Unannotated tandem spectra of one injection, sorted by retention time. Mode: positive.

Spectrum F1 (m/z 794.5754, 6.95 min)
#m/z (Th)|rel_int (%)
184.0735|43
603.5319|5
653.5504|100

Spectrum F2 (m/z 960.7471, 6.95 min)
#m/z (Th)|rel_int (%)
293.2104|6
615.4941|6
631.4897|15
632.4947|5
633.4994|6
643.4559|6
891.7083|7
907.7008|7
925.7074|16
960.7458|100

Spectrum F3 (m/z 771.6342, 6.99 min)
#m/z (Th)|rel_int (%)
184.0732|19
341.3053|5
342.3082|4
343.3108|4
627.5322|9
628.5367|20
629.5397|18
630.5458|100

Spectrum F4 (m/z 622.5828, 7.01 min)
#m/z (Th)|rel_int (%)
262.2499|7
263.2334|9
325.2370|53
339.2827|5
379.2843|100
381.3061|6
545.4592|53
587.4995|12
605.4826|50
622.5757|15

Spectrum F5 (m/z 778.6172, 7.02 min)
#m/z (Th)|rel_int (%)
184.0739|56
387.2901|54
388.2931|100
389.2951|73
391.2805|44
479.3358|37
481.3516|36
601.5197|56
637.5502|85
743.5798|58

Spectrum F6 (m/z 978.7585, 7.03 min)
#m/z (Th)|rel_int (%)
493.3881|6
615.4977|11
769.5994|6
779.6204|5
809.6281|6
875.7116|6
893.7248|16
909.7145|6
960.7521|14
978.7601|100

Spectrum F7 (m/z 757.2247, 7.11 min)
#m/z (Th)|rel_int (%)
266.2853|22
279.2684|9
358.3110|8
364.2603|38
388.0782|4
389.3061|100
611.5443|7

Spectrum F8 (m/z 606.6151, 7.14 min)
#m/z (Th)|rel_int (%)
203.1768|10
294.2291|12
307.2226|12
337.2707|10
339.2891|100
571.4818|12
573.4834|12
589.5004|19
604.6237|17
606.6215|13

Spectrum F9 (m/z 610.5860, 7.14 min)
#m/z (Th)|rel_int (%)
311.2571|18
312.2611|29
313.2637|19
337.2731|17
338.2761|34
339.2794|26
574.4875|3
575.4924|100
593.5029|25

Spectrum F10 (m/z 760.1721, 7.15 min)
#m/z (Th)|rel_int (%)
124.9998|4
184.0730|100
339.2876|5
618.5405|3

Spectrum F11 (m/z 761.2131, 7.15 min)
#m/z (Th)|rel_int (%)
124.9992|4
184.0731|100
185.0765|14

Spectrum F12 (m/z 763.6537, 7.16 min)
#m/z (Th)|rel_int (%)
125.0000|7
184.0734|100
185.0756|38
761.1836|13

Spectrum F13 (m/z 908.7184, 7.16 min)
#m/z (Th)|rel_int (%)
439.3405|13
489.3567|4
505.3506|4
545.4535|9
561.4514|8
611.4655|5
739.5847|9
823.6766|13
839.6750|14
908.7153|100

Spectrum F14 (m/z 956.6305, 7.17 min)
#m/z (Th)|rel_int (%)
184.0725|12
762.5985|100
956.6306|19

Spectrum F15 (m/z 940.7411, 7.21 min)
#m/z (Th)|rel_int (%)
523.4717|15
549.4831|15
613.4799|36
629.4768|34
643.4548|60
852.6027|17
887.6616|28
905.6848|100
922.6875|20
923.6957|80

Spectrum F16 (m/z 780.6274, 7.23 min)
#m/z (Th)|rel_int (%)
227.1266|6
389.3033|6
390.3072|12
391.3094|7
483.3663|10
489.3599|5
507.3658|15
575.5049|10
639.5695|100
745.5947|16

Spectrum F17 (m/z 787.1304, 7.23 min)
#m/z (Th)|rel_int (%)
124.9994|4
184.0732|100
185.0762|12
768.6370|4

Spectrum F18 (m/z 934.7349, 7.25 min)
#m/z (Th)|rel_int (%)
293.2107|6
465.3568|8
589.4819|9
605.4774|12
627.4601|12
643.4539|7
849.6923|9
865.6902|16
883.6964|9
934.7339|100

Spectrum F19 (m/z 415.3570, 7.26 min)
#m/z (Th)|rel_int (%)
123.0792|9
131.0843|7
145.0951|4
151.0749|76
177.0883|28
191.1064|25
205.1203|23
219.1386|4
387.3277|3
415.3613|100

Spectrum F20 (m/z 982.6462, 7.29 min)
#m/z (Th)|rel_int (%)
184.0729|11
625.5197|3
788.6141|100
894.5925|4

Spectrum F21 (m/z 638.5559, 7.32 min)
#m/z (Th)|rel_int (%)
338.2792|17
339.2763|18
339.2960|11
340.2821|21
341.2888|13
601.5093|13
602.5181|11
603.5143|55
621.5247|40
638.5504|100

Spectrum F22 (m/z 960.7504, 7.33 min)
#m/z (Th)|rel_int (%)
489.3563|16
491.3723|36
597.4857|25
611.4650|16
613.4816|28
791.6164|20
873.6953|14
875.7109|37
891.7067|49
960.7482|100

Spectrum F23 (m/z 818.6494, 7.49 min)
#m/z (Th)|rel_int (%)
489.3937|10
503.3721|6
521.3823|6
613.4827|7
629.4745|10
633.5802|52
767.6155|9
783.6094|13
800.6407|10
818.6422|100

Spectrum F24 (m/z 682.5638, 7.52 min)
#m/z (Th)|rel_int (%)
381.2690|3
383.2802|9
409.2907|16
411.3093|15
437.3263|19
523.4666|6
524.4667|5
549.4865|77
665.5461|4
682.5674|100

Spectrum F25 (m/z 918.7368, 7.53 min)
#m/z (Th)|rel_int (%)
589.4788|5
760.6068|10
784.6403|3
800.6367|14
882.7115|7
883.6955|7
884.7288|5
900.7261|34
901.7058|3
918.7350|100

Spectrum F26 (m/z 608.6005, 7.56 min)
#m/z (Th)|rel_int (%)
313.2746|15
337.2707|12
383.1405|13
439.2068|13
440.2117|14
495.2690|27
496.2691|100
551.3329|13
552.3319|78
575.5073|11

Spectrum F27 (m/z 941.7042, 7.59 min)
#m/z (Th)|rel_int (%)
683.4880|2
701.4971|6
713.4978|4
740.5908|6
771.5796|2
835.6068|7
853.6192|22
905.6900|3
923.6972|12
941.7077|100

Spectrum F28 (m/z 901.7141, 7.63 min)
#m/z (Th)|rel_int (%)
184.0733|7
399.3245|4
417.3357|3
467.3737|9
591.4974|3
645.4711|12
729.6055|6
865.6808|3
883.7029|28
901.7137|100

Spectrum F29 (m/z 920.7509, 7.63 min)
#m/z (Th)|rel_int (%)
489.3570|8
529.3866|11
573.4858|12
767.6179|17
785.6309|13
851.7108|33
867.7069|27
885.7081|9
902.7294|10
920.7473|100

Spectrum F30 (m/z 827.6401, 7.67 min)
#m/z (Th)|rel_int (%)
184.0733|6
264.2678|3
527.3734|3
533.4205|3
545.3803|15
615.4936|3
629.6032|6
647.6139|6
809.6464|34
827.6438|100

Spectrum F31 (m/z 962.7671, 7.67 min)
#m/z (Th)|rel_int (%)
489.3560|11
493.3875|35
599.5022|20
611.4650|12
615.4964|24
793.6322|15
875.7099|11
877.7257|28
893.7210|37
962.7627|100

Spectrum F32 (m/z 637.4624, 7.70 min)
#m/z (Th)|rel_int (%)
337.2742|37
338.2779|39
339.2900|40
340.2934|42
601.5186|8
602.5219|100
620.5327|25

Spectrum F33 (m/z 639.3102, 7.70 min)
#m/z (Th)|rel_int (%)
337.2733|17
338.2775|38
339.2838|45
340.2918|42
341.2959|24
602.5225|12
603.5240|100
604.5267|49
621.5358|16
622.5386|15

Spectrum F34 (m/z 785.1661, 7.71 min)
#m/z (Th)|rel_int (%)
264.2688|52
265.2715|65
266.2755|21
602.5848|12
603.5886|31
604.5938|100
621.5854|13
622.6083|38
622.6421|18
643.5916|35

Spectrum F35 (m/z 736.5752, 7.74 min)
#m/z (Th)|rel_int (%)
437.3262|31
439.3086|14
439.3402|56
463.3057|19
463.3406|75
465.3585|31
491.3724|12
575.5034|100
603.5237|19
719.5695|10

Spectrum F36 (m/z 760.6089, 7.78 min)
#m/z (Th)|rel_int (%)
184.0726|69
313.2726|10
463.3408|53
487.3398|100
489.3528|10
503.3710|8
504.3762|9
575.5037|51
742.6009|13
743.5797|70

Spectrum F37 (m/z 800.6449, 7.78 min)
#m/z (Th)|rel_int (%)
184.0732|10
501.3556|3
503.3718|34
599.5023|7
602.5861|3
620.5955|4
765.6028|4
782.6469|13
783.6127|16
800.6469|100

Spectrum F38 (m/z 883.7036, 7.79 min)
#m/z (Th)|rel_int (%)
277.2151|9
351.2524|1
575.5022|3
589.4822|24
603.4620|2
627.4620|22
759.5801|1
823.6269|1
865.6917|8
883.7006|100

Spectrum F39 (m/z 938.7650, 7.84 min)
#m/z (Th)|rel_int (%)
467.3718|14
507.3653|4
575.5005|9
589.4800|5
591.4982|5
613.4817|6
853.7247|13
869.7188|9
920.7496|8
938.7601|100

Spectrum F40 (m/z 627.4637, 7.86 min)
#m/z (Th)|rel_int (%)
313.2754|35
327.2529|54
328.2563|54
381.2997|71
382.3032|100
409.3302|46
410.3351|86
522.4606|68
550.4925|81
627.4625|70

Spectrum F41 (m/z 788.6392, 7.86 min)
#m/z (Th)|rel_int (%)
184.0732|20
185.0754|2
489.3578|2
491.3726|30
493.3861|3
599.5037|15
603.5307|4
616.5032|2
771.6111|8
788.6405|100

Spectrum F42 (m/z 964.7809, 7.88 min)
#m/z (Th)|rel_int (%)
491.3734|6
493.3882|15
601.5185|11
613.4825|6
615.4975|6
617.5138|8
879.7419|18
895.7365|12
946.7700|7
964.7761|100

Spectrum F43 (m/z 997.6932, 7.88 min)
#m/z (Th)|rel_int (%)
597.4833|2
713.5344|5
765.5614|24
779.5768|26
795.6111|2
807.5983|2
821.6246|2
837.5844|4
944.7279|2
997.6972|100

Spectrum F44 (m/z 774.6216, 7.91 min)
#m/z (Th)|rel_int (%)
184.0729|4
477.3567|11
501.3565|24
575.5023|8
633.5803|92
757.5967|23
774.6124|100

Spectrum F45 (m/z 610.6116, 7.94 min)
#m/z (Th)|rel_int (%)
263.2381|5
264.2678|9
265.2735|8
311.2581|4
313.2722|62
337.2736|49
339.2911|11
575.5017|100
577.5198|6
593.5138|3

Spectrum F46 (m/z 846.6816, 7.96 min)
#m/z (Th)|rel_int (%)
517.4254|10
519.4409|9
531.4042|7
611.4656|7
613.4798|7
629.4781|8
661.6107|57
795.6458|16
811.6455|13
846.6752|100

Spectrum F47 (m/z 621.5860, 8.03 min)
#m/z (Th)|rel_int (%)
247.2416|3
262.2525|7
263.2567|6
265.2530|10
339.2902|96
529.4970|6
585.5775|3
603.5359|100

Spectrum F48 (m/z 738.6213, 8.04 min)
#m/z (Th)|rel_int (%)
438.3317|11
439.3095|23
439.3371|34
465.3210|43
465.3557|34
467.3733|8
493.3899|13
549.4890|14
577.5206|100
605.5432|21

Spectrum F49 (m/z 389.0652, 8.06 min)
#m/z (Th)|rel_int (%)
116.9687|37
134.9785|5
195.0361|100
371.0546|18
389.0642|5

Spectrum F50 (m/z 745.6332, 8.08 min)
#m/z (Th)|rel_int (%)
261.2213|18
463.3400|8
467.4099|25
489.3568|27
489.3925|15
517.4265|8
573.4868|17
577.5170|7
727.6154|10
745.6252|100

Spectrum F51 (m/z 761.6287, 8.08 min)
#m/z (Th)|rel_int (%)
184.0735|5
277.2155|15
467.4089|47
477.3594|4
505.3870|40
533.4202|10
561.4473|11
589.4814|43
743.6161|14
761.6237|100

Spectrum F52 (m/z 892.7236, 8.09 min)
#m/z (Th)|rel_int (%)
439.3417|3
491.3719|3
547.4710|22
561.4490|9
613.4821|16
629.4761|3
717.5630|8
823.6767|3
841.6898|11
892.7208|100

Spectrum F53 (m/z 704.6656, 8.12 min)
#m/z (Th)|rel_int (%)
59.0641|24
184.0729|11
185.0780|6
313.2750|6
339.2870|6
356.2869|7
603.5329|7
668.5921|8
686.5676|7
704.6636|100

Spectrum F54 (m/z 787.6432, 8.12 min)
#m/z (Th)|rel_int (%)
184.0734|7
277.2159|7
493.4243|23
505.3880|13
531.4010|6
533.4215|3
587.4661|5
615.4967|28
769.6313|15
787.6439|100

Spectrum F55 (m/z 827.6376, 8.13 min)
#m/z (Th)|rel_int (%)
184.0735|100
545.3843|27
547.3966|23
571.3997|17
601.5214|15
658.5159|13
687.5143|12
739.5485|84
809.6255|74
810.6319|19

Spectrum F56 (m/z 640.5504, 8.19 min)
#m/z (Th)|rel_int (%)
339.2842|16
341.2999|14
342.3114|12
367.2844|10
381.3030|18
409.3340|10
535.4722|20
605.5427|100
622.6134|19
640.5535|56

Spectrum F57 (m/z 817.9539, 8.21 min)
#m/z (Th)|rel_int (%)
125.0003|4
184.0739|100
185.0765|36
186.0779|13
518.3913|5
520.4061|4
799.6926|8
815.1141|5

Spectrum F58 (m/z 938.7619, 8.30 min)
#m/z (Th)|rel_int (%)
491.3704|2
517.3878|2
577.5176|18
587.4653|4
613.4797|5
631.4896|3
853.7282|3
869.7202|18
920.7411|6
938.7573|100

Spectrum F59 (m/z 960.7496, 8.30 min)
#m/z (Th)|rel_int (%)
337.2744|4
491.3741|17
533.4125|4
537.3777|6
551.3948|6
575.5029|25
599.5024|20
601.5190|9
891.7044|5
960.7496|100

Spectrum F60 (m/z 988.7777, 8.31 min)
#m/z (Th)|rel_int (%)
575.5032|6
601.5184|12
602.5245|4
603.5339|13
655.4923|6
657.5065|4
919.7383|12
937.7469|9
953.7403|4
988.7803|100

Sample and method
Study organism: Homo sapiens/Rattus norvegicus
This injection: method: QTOF positive mode
Dataset: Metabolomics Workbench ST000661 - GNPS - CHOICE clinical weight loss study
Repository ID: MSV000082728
